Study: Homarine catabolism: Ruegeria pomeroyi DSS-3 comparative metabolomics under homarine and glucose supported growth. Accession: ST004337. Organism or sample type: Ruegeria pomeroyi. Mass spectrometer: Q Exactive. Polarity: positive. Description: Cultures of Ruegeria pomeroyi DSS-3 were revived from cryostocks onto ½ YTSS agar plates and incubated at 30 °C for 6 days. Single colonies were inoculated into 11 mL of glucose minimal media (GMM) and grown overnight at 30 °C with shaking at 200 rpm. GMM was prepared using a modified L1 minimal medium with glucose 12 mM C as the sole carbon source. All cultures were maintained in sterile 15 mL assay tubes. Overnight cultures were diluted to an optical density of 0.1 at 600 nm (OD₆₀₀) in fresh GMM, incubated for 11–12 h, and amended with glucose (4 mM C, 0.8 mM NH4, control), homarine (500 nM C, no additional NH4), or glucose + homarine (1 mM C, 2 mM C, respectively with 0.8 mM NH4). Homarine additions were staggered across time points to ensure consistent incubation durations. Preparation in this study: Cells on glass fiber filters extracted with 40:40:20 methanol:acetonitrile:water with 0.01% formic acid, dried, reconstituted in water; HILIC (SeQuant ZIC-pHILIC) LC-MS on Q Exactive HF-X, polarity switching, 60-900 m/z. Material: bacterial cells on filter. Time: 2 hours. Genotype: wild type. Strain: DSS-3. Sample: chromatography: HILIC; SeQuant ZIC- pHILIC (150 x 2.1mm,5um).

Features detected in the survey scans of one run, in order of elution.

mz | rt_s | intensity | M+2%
147.984 | 705 | 1.8e4 | -
693.219 | 705 | 1.7e4 | -
128.107 | 705 | 1.6e4 | -
247.093 | 706 | 4.6e4 | -
269.075 | 706 | 3.2e4 | -
95.049 | 707 | 1.6e4 | -
215.088 | 707 | 1.5e4 | -
524.187 | 708 | 7.4e4 | -
302.020 | 708 | 3.1e4 | -
180.062 | 708 | 2.4e4 | -
104.037 | 708 | 1.6e4 | -
144.066 | 709 | 1.3e5 | -
363.036 | 709 | 6.0e4 | -
367.992 | 709 | 4.0e4 | -
285.119 | 709 | 3.4e4 | -
95.019 | 709 | 1.8e4 | -
98.061 | 710 | 3.8e4 | -
112.062 | 710 | 3.8e4 | -
155.118 | 710 | 1.5e4 | -
337.153 | 711 | 9.9e4 | -
588.234 | 711 | 7.8e4 | -
133.059 | 711 | 7.0e4 | -
102.046 | 711 | 6.9e4 | -
392.116 | 711 | 6.6e4 | -
374.195 | 711 | 4.2e4 | -
128.071 | 711 | 2.9e4 | -
86.097 | 711 | 2.1e4 | -
430.196 | 711 | 2.0e4 | -
157.170 | 711 | 1.9e4 | -
399.128 | 711 | 1.9e4 | -
129.139 | 711 | 1.8e4 | -
198.128 | 711 | 1.6e4 | -
218.212 | 711 | 1.6e4 | -
243.207 | 711 | 1.6e4 | -
316.285 | 711 | 1.5e4 | -
73.048 | 711 | 1.5e4 | -
105.074 | 712 | 1.6e5 | -
151.070 | 712 | 7.7e4 | -
355.164 | 712 | 5.3e4 | -
731.303 | 712 | 3.8e4 | -
